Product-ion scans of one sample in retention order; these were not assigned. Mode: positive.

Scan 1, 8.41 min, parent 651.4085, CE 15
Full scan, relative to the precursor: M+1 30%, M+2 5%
651.408 (1.00)
651.736 (0.04)

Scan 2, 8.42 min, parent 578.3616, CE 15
564.095 (0.01)
578.362 (1.00)

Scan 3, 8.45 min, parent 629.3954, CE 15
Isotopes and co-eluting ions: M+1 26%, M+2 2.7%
628.053 (0.01)
628.390 (0.01)
629.395 (1.00)

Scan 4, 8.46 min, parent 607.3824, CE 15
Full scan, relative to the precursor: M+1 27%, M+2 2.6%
607.383 (1.00)
607.701 (0.01)

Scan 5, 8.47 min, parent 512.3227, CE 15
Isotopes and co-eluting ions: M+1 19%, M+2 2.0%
457.232 (0.01)
490.632 (0.01)
490.971 (0.01)
512.323 (1.00)

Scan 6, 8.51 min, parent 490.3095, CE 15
184.075 (0.01)
490.310 (1.00)

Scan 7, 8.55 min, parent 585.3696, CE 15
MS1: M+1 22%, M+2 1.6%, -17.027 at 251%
583.692 (0.01)
585.370 (1.00)

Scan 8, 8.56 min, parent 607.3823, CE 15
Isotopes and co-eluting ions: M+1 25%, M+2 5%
606.882 (0.01)
607.382 (1.00)
607.708 (0.05)
607.761 (0.01)

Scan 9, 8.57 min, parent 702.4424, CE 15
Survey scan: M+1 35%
701.933 (0.01)
702.442 (1.00)

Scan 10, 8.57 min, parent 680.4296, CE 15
679.458 (0.03)
680.430 (1.00)
680.471 (0.01)
680.754 (0.03)

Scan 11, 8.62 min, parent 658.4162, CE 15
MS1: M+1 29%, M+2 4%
658.416 (1.00)

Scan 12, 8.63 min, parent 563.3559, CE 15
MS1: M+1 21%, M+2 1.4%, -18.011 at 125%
562.342 (0.01)
563.356 (1.00)
563.683 (0.03)

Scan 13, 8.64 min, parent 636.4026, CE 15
635.431 (0.02)
636.403 (1.00)
636.440 (0.01)
636.725 (0.02)

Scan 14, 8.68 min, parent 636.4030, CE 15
635.433 (0.01)
636.403 (1.00)
636.726 (0.12)

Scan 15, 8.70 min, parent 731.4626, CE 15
730.463 (0.01)
731.462 (1.00)
731.531 (0.01)

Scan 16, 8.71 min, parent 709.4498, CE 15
709.450 (1.00)
709.771 (0.01)

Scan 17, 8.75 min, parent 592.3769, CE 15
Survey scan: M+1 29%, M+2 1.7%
591.407 (0.01)
592.377 (1.00)
592.701 (0.07)

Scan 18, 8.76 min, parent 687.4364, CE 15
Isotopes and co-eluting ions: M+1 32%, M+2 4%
686.092 (0.01)
686.416 (0.01)
686.432 (0.01)
687.437 (1.00)

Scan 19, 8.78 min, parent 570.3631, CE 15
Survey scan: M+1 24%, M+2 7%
570.364 (1.00)
570.592 (0.01)

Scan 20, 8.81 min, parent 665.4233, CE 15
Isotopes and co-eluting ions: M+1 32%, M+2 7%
665.424 (1.00)
665.656 (0.01)

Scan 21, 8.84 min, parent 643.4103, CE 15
641.736 (0.01)
643.411 (1.00)

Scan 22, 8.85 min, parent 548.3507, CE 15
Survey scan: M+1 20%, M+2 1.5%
529.325 (0.01)
548.352 (1.00)

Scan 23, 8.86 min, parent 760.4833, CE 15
759.148 (0.01)
759.471 (0.01)
759.981 (0.01)
760.484 (1.00)

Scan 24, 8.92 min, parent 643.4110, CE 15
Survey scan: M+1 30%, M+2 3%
89.060 (0.01)
335.123 (0.01)
641.734 (0.01)
643.411 (1.00)

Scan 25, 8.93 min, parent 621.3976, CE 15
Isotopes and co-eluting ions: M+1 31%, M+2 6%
621.398 (1.00)
621.631 (0.01)
621.721 (0.01)

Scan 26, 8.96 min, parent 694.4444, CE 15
693.437 (0.01)
694.099 (0.01)
694.445 (1.00)
694.766 (0.02)

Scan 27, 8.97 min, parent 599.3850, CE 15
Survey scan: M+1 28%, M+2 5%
597.706 (0.01)
599.385 (1.00)

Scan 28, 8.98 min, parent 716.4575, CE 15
715.103 (0.01)
715.426 (0.01)
715.443 (0.01)
715.455 (0.01)
715.935 (0.01)
716.111 (0.01)
716.457 (1.00)
716.641 (0.01)
716.680 (0.01)
716.698 (0.01)

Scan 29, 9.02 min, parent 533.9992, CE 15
89.061 (0.01)
176.061 (0.01)
327.207 (0.01)
396.363 (0.01)
403.834 (0.01)
404.359 (0.01)
417.244 (0.01)
434.855 (0.01)
442.320 (0.01)
453.043 (0.01)
461.471 (0.01)
470.484 (0.01)
486.951 (0.01)
491.148 (0.01)
505.300 (0.01)
517.962 (0.01)
531.313 (0.01)
534.000 (1.00)

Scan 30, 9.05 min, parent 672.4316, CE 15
671.413 (0.01)
672.013 (0.01)
672.387 (0.01)
672.432 (1.00)
672.665 (0.01)
672.826 (0.01)

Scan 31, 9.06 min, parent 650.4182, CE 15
650.067 (0.01)
650.418 (1.00)
650.739 (0.02)
650.881 (0.01)

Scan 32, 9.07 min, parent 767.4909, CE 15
89.059 (0.01)
767.491 (1.00)

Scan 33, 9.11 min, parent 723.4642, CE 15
723.464 (1.00)
723.781 (0.01)

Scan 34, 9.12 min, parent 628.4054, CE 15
627.988 (0.01)
628.183 (0.01)
628.370 (0.01)
628.406 (1.00)

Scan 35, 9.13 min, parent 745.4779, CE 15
89.061 (0.01)
133.086 (0.01)
745.478 (1.00)

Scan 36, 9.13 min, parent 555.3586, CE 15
533.994 (0.01)
553.676 (0.01)
553.687 (0.01)
555.360 (1.00)

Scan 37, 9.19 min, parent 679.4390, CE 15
89.061 (0.01)
133.086 (0.01)
665.409 (0.01)
679.440 (1.00)

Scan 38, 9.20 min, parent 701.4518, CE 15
89.060 (0.01)
133.086 (0.01)
701.452 (1.00)

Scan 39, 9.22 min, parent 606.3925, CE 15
567.353 (0.01)
587.376 (0.01)
606.394 (1.00)

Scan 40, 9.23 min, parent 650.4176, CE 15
89.060 (0.04)
133.087 (0.03)
407.823 (0.02)
447.257 (0.02)
547.613 (0.02)
612.375 (0.02)
631.096 (0.02)
631.409 (0.02)
634.200 (0.02)
636.391 (0.02)
636.665 (0.02)
637.198 (0.02)
637.384 (0.02)
637.829 (0.02)
639.386 (0.04)
643.519 (0.02)
643.668 (0.02)
650.417 (1.00)

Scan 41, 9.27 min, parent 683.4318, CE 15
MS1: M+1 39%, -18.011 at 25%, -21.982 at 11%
87.045 (0.02)
89.060 (0.02)
199.097 (0.01)
359.207 (0.01)
424.868 (0.01)
575.334 (0.01)
607.116 (0.01)
619.869 (0.01)
637.056 (0.01)
660.418 (0.01)
667.393 (0.01)
670.175 (0.01)
671.237 (0.01)
671.616 (0.02)
673.904 (0.01)
677.659 (0.01)
681.921 (0.01)
683.429 (1.00)

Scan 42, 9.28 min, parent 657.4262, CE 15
89.061 (0.01)
541.159 (0.01)
557.166 (0.01)
616.180 (0.01)
617.184 (0.01)
636.735 (0.01)
657.427 (1.00)

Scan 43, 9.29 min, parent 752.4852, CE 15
89.060 (0.01)
133.087 (0.01)
448.256 (0.01)
713.447 (0.01)
724.451 (0.01)
737.586 (0.01)
738.712 (0.01)
742.049 (0.01)
747.746 (0.01)
752.486 (1.00)

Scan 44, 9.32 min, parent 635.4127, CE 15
89.059 (0.01)
133.086 (0.01)
461.031 (0.01)
607.387 (0.01)
610.953 (0.01)
612.043 (0.01)
621.778 (0.01)
624.525 (0.01)
624.785 (0.01)
626.880 (0.01)
635.413 (1.00)

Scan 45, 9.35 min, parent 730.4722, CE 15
89.060 (0.01)
101.058 (0.01)
133.088 (0.01)
199.094 (0.01)
359.205 (0.01)
690.918 (0.01)
704.251 (0.01)
706.553 (0.01)
710.428 (0.01)
716.947 (0.01)
717.431 (0.01)
719.945 (0.01)
720.272 (0.01)
722.861 (0.01)
725.432 (0.01)
727.435 (0.01)
728.949 (0.01)
730.473 (1.00)

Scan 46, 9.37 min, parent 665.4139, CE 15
87.045 (0.05)
89.060 (0.16)
133.087 (0.08)
147.102 (0.07)
199.093 (0.07)
403.233 (0.05)
520.321 (0.05)
593.363 (0.05)
623.379 (0.05)
635.405 (0.07)
639.792 (0.04)
647.674 (0.06)
655.150 (0.05)
655.401 (0.05)
656.563 (0.08)
663.914 (0.05)
665.407 (1.00)
665.421 (0.62)

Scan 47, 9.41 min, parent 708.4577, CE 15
87.044 (0.01)
89.060 (0.02)
461.268 (0.01)
475.286 (0.01)
592.028 (0.01)
607.365 (0.01)
646.984 (0.01)
657.003 (0.01)
668.223 (0.01)
674.817 (0.01)
682.840 (0.01)
683.420 (0.01)
685.755 (0.01)
687.561 (0.01)
690.931 (0.01)
695.425 (0.02)
706.848 (0.01)
708.459 (1.00)

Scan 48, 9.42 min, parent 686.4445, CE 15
89.059 (0.02)
133.087 (0.02)
213.110 (0.01)
403.225 (0.01)
431.257 (0.01)
440.269 (0.01)
563.335 (0.01)
620.386 (0.01)
622.168 (0.01)
647.385 (0.01)
661.079 (0.01)
668.409 (0.01)
668.914 (0.01)
669.424 (0.01)
674.413 (0.01)
674.621 (0.01)
680.927 (0.01)
686.446 (1.00)

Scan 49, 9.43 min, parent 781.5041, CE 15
89.061 (0.02)
133.087 (0.01)
493.898 (0.01)
695.425 (0.01)
718.773 (0.02)
753.469 (0.01)
754.060 (0.02)
755.882 (0.01)
756.343 (0.01)
761.469 (0.01)
763.513 (0.01)
764.219 (0.01)
764.474 (0.01)
768.479 (0.03)
768.860 (0.01)
773.310 (0.02)
775.005 (0.01)
781.507 (1.00)

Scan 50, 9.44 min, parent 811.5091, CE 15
89.060 (0.06)
133.090 (0.03)
177.113 (0.02)
184.074 (0.16)
742.971 (0.03)
758.040 (0.03)
767.813 (0.03)
777.969 (0.03)
780.092 (0.03)
797.003 (0.03)
797.238 (0.03)
797.490 (0.05)
799.061 (0.03)
799.159 (0.03)
800.164 (0.03)
806.403 (0.02)
809.879 (0.04)
811.510 (1.00)

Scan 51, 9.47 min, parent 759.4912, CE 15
89.060 (0.03)
133.086 (0.02)
177.112 (0.01)
184.074 (0.11)
213.110 (0.01)
689.555 (0.01)
707.424 (0.01)
716.607 (0.01)
721.193 (0.01)
724.855 (0.01)
727.453 (0.01)
730.450 (0.02)
739.794 (0.01)
742.464 (0.01)
744.440 (0.01)
747.863 (0.02)
757.826 (0.02)
759.492 (1.00)

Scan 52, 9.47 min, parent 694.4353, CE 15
89.061 (0.09)
103.076 (0.04)
133.086 (0.07)
343.213 (0.04)
359.205 (0.05)
369.215 (0.03)
373.212 (0.03)
461.273 (0.03)
505.301 (0.03)
572.339 (0.03)
627.215 (0.03)
666.405 (0.03)
668.412 (0.03)
680.633 (0.04)
683.222 (0.03)
683.419 (0.05)
683.819 (0.05)
694.435 (1.00)

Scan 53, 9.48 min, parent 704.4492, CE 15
89.060 (0.18)
133.086 (0.08)
184.073 (0.17)
403.231 (0.06)
491.286 (0.06)
519.313 (0.05)
581.352 (0.05)
635.397 (0.07)
672.419 (0.05)
687.554 (0.05)
690.432 (0.05)
692.027 (0.05)
695.261 (0.06)
695.423 (0.09)
697.435 (0.06)
700.513 (0.05)
702.937 (0.05)
704.441 (1.00)

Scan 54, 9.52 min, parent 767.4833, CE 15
89.060 (0.07)
101.060 (0.02)
133.087 (0.07)
533.328 (0.03)
681.422 (0.03)
695.427 (0.02)
730.260 (0.02)
746.463 (0.03)
748.716 (0.02)
749.455 (0.02)
749.719 (0.03)
749.975 (0.04)
754.458 (0.06)
757.044 (0.03)
757.070 (0.04)
765.869 (0.03)
765.964 (0.03)
767.481 (1.00)

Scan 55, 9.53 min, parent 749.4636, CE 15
89.060 (0.14)
546.353 (0.10)
593.353 (0.05)
633.643 (0.05)
710.448 (0.05)
723.457 (0.08)
731.451 (0.07)
736.261 (0.07)
736.463 (0.06)
736.781 (0.05)
736.801 (0.05)
739.464 (0.06)
743.469 (0.09)
747.469 (0.06)
747.661 (0.11)
747.872 (0.07)
747.963 (0.08)
749.458 (1.00)

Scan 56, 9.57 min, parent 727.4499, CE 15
89.060 (0.06)
133.087 (0.04)
177.113 (0.02)
403.228 (0.02)
417.245 (0.03)
698.632 (0.02)
699.938 (0.02)
701.855 (0.02)
713.048 (0.02)
713.680 (0.02)
715.114 (0.03)
715.246 (0.05)
715.635 (0.02)
715.964 (0.02)
727.449 (1.00)

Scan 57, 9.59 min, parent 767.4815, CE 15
89.060 (0.16)
133.086 (0.10)
461.271 (0.05)
519.307 (0.08)
723.448 (0.06)
730.762 (0.05)
739.618 (0.05)
742.047 (0.08)
747.456 (0.05)
749.458 (0.07)
752.357 (0.05)
753.452 (0.07)
753.645 (0.09)
754.459 (0.07)
758.790 (0.05)
758.980 (0.06)
767.470 (0.96)
767.491 (1.00)

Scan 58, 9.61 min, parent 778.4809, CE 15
89.060 (0.11)
548.341 (0.06)
720.749 (0.06)
724.461 (0.04)
745.675 (0.05)
753.632 (0.05)
753.969 (0.05)
756.134 (0.05)
760.480 (0.05)
761.052 (0.05)
765.075 (0.06)
765.265 (0.07)
768.072 (0.07)
768.320 (0.05)
768.464 (0.05)
776.677 (0.08)
776.976 (0.05)
778.481 (1.00)

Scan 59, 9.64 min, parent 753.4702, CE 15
89.060 (0.04)
133.086 (0.04)
359.203 (0.02)
721.049 (0.04)
730.882 (0.02)
734.978 (0.02)
738.463 (0.03)
739.462 (0.02)
741.450 (0.03)
741.672 (0.02)
741.783 (0.02)
742.065 (0.04)
746.009 (0.02)
751.599 (0.02)
753.465 (1.00)

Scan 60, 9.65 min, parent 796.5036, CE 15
89.061 (0.19)
584.369 (0.14)
709.437 (0.12)
753.463 (0.12)
768.086 (0.12)
768.455 (0.12)
768.476 (0.14)
774.615 (0.13)
778.501 (0.15)
778.725 (0.14)
782.881 (0.12)
783.492 (0.13)
794.881 (0.12)
796.499 (1.00)

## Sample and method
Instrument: Waters SYNAPT G2-S
